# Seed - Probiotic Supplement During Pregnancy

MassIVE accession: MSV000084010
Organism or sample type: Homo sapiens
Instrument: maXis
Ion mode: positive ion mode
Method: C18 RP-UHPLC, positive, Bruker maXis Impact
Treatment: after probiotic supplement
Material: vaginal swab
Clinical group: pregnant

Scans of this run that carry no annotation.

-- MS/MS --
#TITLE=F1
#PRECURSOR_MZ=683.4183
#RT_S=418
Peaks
89.061  0.01
121.066  0.01
133.088  0.02
177.116  0.01
247.209  0.01
291.236  0.01
640.363  0.01
680.406  0.01
680.914  0.01
683.417  1.00

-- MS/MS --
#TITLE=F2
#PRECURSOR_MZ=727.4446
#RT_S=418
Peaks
89.061  0.01
133.088  0.01
144.079  0.01
166.094  0.01
177.113  0.01
247.207  0.01
291.235  0.01
661.404  0.01
683.415  0.01
683.918  0.01
724.434  0.01
724.935  0.01
725.427  0.01
727.443  1.00

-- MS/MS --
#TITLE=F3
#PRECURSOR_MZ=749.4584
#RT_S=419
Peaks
89.061  0.01
102.069  0.01
133.086  0.02
144.080  0.01
177.116  0.01
247.209  0.01
291.234  0.01
639.395  0.01
683.418  0.03
683.918  0.02
684.424  0.01
691.400  0.01
693.478  0.01
705.435  0.01
746.445  0.01
746.948  0.01
747.448  0.01
749.457  1.00

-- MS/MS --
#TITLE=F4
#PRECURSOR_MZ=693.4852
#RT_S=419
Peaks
89.061  0.01
133.087  0.02
144.079  0.01
177.115  0.01
291.233  0.01
407.210  0.01
451.237  0.01
495.262  0.01
661.402  0.10
661.906  0.08
662.408  0.03
669.385  0.01
669.887  0.01
690.410  0.01
690.906  0.01
691.408  0.02
691.904  0.01
693.485  1.00

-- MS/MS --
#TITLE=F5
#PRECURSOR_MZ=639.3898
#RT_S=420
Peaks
89.061  0.01
121.066  0.01
133.087  0.02
165.093  0.01
177.114  0.01
247.208  0.01
596.330  0.01
636.381  0.01
636.878  0.01
637.383  0.01
639.388  1.00

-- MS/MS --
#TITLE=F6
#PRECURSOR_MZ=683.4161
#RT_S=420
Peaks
89.060  0.02
124.082  0.01
133.088  0.02
177.115  0.01
247.208  0.01
291.238  0.01
617.375  0.01
639.385  0.01
680.410  0.01
680.912  0.01
681.409  0.01
683.415  1.00

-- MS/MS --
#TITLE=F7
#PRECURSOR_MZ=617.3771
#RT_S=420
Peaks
89.061  0.01
121.066  0.01
133.088  0.01
177.114  0.01
247.208  0.01
331.956  0.01
393.974  0.01
413.983  0.01
455.992  0.01
475.998  0.01
477.994  0.02
540.011  0.05
558.023  0.02
614.367  0.02
614.870  0.01
615.370  0.01
617.375  1.00

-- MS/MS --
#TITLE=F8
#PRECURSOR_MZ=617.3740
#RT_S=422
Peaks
133.087  0.02
289.947  0.02
351.963  0.02
393.974  0.06
413.980  0.04
415.976  0.03
455.991  0.04
457.988  0.02
475.996  0.05
477.993  0.08
540.011  0.25
558.020  0.08
614.358  0.01
614.699  0.03
614.861  0.02
615.029  0.04
615.367  0.03
617.372  1.00

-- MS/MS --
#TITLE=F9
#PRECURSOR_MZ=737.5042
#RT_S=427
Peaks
734.442  0.35
734.945  0.31
735.446  0.16
735.948  0.05
737.502  1.00

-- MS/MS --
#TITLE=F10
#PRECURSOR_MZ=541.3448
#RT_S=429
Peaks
85.106  0.01
89.060  0.02
102.067  0.01
133.085  0.02
363.174  0.01
379.157  0.01
397.173  0.01
433.195  0.01
538.332  0.02
538.839  0.01
539.306  0.01
539.345  0.01
541.345  1.00

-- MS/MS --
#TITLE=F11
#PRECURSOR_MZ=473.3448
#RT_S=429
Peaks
133.086  0.01
473.345  1.00

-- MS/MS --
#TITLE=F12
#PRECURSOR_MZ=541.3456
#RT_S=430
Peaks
89.060  0.01
133.086  0.01
233.071  0.01
538.333  0.02
538.836  0.01
539.336  0.01
541.345  1.00

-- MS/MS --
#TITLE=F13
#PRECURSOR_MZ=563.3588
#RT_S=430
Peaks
561.397  0.86
563.358  1.00

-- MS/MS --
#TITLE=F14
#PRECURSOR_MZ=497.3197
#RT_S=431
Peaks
73.030  0.01
85.102  0.01
89.061  0.01
133.086  0.02
177.112  0.01
379.160  0.01
385.176  0.01
397.173  0.01
415.183  0.01
433.198  0.01
494.313  0.03
494.813  0.01
495.313  0.02
497.318  1.00

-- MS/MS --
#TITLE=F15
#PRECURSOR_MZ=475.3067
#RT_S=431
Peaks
472.299  0.06
473.344  1.00
475.305  0.91

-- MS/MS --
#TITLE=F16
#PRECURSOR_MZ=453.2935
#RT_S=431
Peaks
73.030  0.01
89.060  0.03
133.086  0.02
177.112  0.01
189.044  0.01
233.068  0.01
277.098  0.01
333.196  0.01
335.180  0.01
385.185  0.01
386.176  0.01
450.286  0.05
450.786  0.04
451.291  0.02
453.293  1.00

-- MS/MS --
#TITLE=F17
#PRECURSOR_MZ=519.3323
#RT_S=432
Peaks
516.323  0.02
516.829  0.02
517.370  0.42
519.332  1.00

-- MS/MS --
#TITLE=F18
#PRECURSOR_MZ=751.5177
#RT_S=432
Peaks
749.501  0.01
751.517  1.00

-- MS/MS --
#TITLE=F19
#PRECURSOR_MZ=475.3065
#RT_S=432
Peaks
133.086  0.03
472.296  0.04
472.796  0.03
473.344  0.45
475.306  1.00

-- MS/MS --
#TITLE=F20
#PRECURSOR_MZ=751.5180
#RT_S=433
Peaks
751.518  1.00

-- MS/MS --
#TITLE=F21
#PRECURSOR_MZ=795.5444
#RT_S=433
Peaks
795.544  1.00

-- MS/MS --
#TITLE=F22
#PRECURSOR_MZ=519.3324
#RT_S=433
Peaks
89.060  0.01
133.085  0.01
177.111  0.01
516.326  0.02
516.822  0.02
517.370  0.09
519.332  1.00

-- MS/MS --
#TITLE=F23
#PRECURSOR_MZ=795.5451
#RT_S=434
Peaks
795.545  1.00

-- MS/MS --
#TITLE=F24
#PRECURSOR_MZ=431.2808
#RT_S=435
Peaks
71.084  0.01
89.061  0.07
133.085  0.05
161.064  0.01
177.116  0.02
233.073  0.04
234.078  0.02
277.098  0.02
337.196  0.01
406.757  0.03
428.269  0.12
428.773  0.14
429.320  0.20
429.769  0.01
431.280  1.00

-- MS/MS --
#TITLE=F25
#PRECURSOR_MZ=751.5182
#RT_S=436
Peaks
751.518  1.00

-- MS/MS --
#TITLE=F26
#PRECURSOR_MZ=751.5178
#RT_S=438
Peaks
751.517  1.00

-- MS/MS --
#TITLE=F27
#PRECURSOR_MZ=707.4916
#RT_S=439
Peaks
707.492  1.00

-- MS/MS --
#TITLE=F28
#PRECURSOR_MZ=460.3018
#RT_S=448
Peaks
133.087  0.13
301.207  0.06
356.224  0.07
399.309  0.07
415.273  0.13
433.278  0.06
457.318  0.80
457.792  0.09
458.331  0.34
460.300  1.00

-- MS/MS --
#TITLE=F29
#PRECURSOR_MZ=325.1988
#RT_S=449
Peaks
269.136  0.10
325.198  1.00

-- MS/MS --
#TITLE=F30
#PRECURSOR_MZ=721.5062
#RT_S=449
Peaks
325.197  0.01
663.453  0.01
719.489  0.02
721.507  1.00

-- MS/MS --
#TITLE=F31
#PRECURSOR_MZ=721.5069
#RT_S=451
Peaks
445.238  0.01
719.493  0.01
721.507  1.00

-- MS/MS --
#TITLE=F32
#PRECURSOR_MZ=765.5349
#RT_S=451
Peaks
445.234  0.03
446.230  0.01
763.491  0.01
765.534  1.00

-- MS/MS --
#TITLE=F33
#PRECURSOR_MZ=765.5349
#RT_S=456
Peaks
763.516  0.01
765.533  1.00

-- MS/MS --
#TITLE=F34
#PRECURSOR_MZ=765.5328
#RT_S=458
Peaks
477.350  0.01
763.513  0.01
765.534  1.00

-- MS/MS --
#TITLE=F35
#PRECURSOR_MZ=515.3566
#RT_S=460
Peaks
429.199  0.02
457.356  0.02
477.336  0.07
512.353  0.03
513.366  0.02
515.357  1.00

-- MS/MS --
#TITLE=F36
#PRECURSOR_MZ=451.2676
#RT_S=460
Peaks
451.265  1.00
451.317  0.11

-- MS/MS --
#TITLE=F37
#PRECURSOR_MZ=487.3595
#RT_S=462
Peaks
93.069  0.02
121.100  0.02
217.156  0.05
233.154  0.04
441.341  0.02
443.356  0.02
485.341  0.05
487.360  1.00

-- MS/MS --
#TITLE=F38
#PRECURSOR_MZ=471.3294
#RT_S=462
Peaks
95.087  0.03
471.330  1.00

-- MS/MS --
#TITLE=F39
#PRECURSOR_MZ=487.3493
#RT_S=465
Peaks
267.169  0.06
299.208  0.05
331.194  0.11
333.208  0.04
381.318  0.10
382.327  0.08
423.324  0.28
424.332  0.10
425.330  0.06
427.320  0.05
439.328  0.07
441.340  0.05
469.331  1.00
470.337  0.57
471.347  0.05
485.283  0.05
485.337  0.13

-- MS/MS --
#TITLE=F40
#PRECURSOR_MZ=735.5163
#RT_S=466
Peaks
733.395  0.02
733.494  0.03
735.520  1.00

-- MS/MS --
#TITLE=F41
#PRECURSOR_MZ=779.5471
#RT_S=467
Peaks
777.529  0.02
779.549  1.00

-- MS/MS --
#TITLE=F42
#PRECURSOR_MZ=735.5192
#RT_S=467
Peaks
733.507  0.02
735.521  1.00

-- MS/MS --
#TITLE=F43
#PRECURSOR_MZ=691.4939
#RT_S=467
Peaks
689.460  0.03
691.497  1.00

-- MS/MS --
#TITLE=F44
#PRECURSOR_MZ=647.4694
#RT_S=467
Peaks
337.105  0.03
645.464  0.03
647.467  1.00

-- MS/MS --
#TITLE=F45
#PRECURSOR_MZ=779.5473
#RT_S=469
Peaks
777.476  0.02
777.522  0.02
779.546  1.00

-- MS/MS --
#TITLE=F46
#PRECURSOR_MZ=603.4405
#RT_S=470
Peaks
601.431  0.03
603.442  1.00

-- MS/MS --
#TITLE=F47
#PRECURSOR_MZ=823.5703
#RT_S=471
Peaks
248.355  0.04
820.537  0.10
823.574  1.00

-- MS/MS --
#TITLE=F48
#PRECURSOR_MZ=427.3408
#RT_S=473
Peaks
179.069  0.11
197.078  0.05
207.066  0.04
225.076  0.05
427.340  1.00

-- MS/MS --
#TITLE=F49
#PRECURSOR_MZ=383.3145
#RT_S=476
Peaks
111.036  0.11
129.048  0.07
145.041  0.05
365.298  0.08
381.331  0.35
383.313  1.00

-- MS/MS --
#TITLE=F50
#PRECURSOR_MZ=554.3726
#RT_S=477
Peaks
133.085  0.04
495.341  0.04
517.325  0.09
551.639  0.04
552.356  0.03
554.372  1.00

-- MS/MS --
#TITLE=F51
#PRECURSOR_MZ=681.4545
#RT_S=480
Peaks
337.103  0.10
353.264  0.05
365.139  0.15
679.345  0.05
679.434  0.11
681.455  1.00

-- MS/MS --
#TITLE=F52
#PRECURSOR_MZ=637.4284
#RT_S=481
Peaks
634.455  0.04
635.373  0.03
635.414  0.03
637.430  1.00

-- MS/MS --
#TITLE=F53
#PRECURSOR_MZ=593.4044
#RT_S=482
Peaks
411.359  0.03
412.371  0.02
590.434  0.02
591.324  0.03
591.378  0.03
593.401  1.00

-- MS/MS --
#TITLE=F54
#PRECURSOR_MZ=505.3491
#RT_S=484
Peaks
502.385  0.07
503.353  0.04
505.348  1.00

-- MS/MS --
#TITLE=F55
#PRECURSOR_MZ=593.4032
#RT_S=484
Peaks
590.388  0.09
590.433  0.20
591.393  0.05
593.405  1.00

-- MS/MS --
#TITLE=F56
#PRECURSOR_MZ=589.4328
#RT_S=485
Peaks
263.164  0.04
519.255  0.05
586.409  0.05
587.356  0.06
587.419  0.04
589.431  1.00

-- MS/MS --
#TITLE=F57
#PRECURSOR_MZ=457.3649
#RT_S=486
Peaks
95.088  0.09
109.103  0.09
133.102  0.07
149.131  0.07
159.116  0.06
203.143  0.06
215.145  0.12
339.259  0.06
369.314  0.06
419.332  0.09
421.346  0.68
422.347  0.25
437.349  0.24
438.352  0.10
439.356  0.17
455.352  1.00

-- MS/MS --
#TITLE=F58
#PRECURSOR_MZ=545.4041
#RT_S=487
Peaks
543.306  0.02
543.381  0.04
545.403  1.00

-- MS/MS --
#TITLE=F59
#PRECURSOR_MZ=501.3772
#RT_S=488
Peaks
158.964  0.03
498.275  0.06
501.376  1.00

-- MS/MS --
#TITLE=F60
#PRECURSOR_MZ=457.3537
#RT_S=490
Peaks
133.102  0.05
205.169  0.05
217.153  0.05
439.338  0.05
455.333  0.06
457.354  1.00

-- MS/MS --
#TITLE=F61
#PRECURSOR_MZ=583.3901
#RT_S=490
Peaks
581.385  0.03
583.391  1.00

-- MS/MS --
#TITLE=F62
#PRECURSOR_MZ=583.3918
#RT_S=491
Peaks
582.404  0.02
583.393  1.00

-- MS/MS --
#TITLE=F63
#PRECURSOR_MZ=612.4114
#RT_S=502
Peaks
128.952  0.05
283.268  0.07
284.264  0.05
609.337  0.28
610.346  0.17
612.415  1.00

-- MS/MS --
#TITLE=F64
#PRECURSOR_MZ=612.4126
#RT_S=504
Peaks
283.263  0.05
317.165  0.03
417.237  0.04
609.340  0.16
609.425  0.02
610.344  0.11
610.402  0.02
612.415  1.00

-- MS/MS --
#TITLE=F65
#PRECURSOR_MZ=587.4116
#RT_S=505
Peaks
175.133  0.04
209.059  0.06
558.018  0.04
584.379  0.14
584.884  0.15
585.387  0.11
585.436  0.05
587.415  1.00

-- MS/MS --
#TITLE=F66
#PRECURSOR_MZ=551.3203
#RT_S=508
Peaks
393.181  0.02
395.201  0.02
421.188  0.02
449.256  0.11
451.268  0.06
477.244  0.12
478.250  0.05
493.242  0.03
495.256  0.04
549.303  0.04
551.319  1.00

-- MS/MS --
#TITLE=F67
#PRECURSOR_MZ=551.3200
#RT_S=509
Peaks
421.188  0.02
449.254  0.12
450.257  0.04
451.273  0.08
452.258  0.03
477.241  0.07
478.259  0.04
495.258  0.04
507.345  0.02
549.307  0.03
551.320  1.00

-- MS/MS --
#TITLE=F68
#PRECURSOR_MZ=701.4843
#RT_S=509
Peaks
701.482  1.00

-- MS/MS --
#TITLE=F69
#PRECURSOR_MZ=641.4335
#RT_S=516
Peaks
305.157  0.06
639.329  0.04
641.437  1.00

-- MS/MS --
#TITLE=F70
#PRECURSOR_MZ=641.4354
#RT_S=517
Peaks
121.012  0.02
639.383  0.02
641.437  1.00

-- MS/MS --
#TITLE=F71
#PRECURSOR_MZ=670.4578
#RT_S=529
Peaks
184.893  0.03
216.923  0.03
670.457  1.00

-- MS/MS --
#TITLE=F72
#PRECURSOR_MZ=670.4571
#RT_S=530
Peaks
311.297  0.02
667.947  0.02
670.458  1.00

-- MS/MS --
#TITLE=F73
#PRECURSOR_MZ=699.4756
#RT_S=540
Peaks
184.889  0.05
337.103  0.03
699.476  1.00

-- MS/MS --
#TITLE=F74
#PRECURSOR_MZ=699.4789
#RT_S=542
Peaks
699.477  1.00
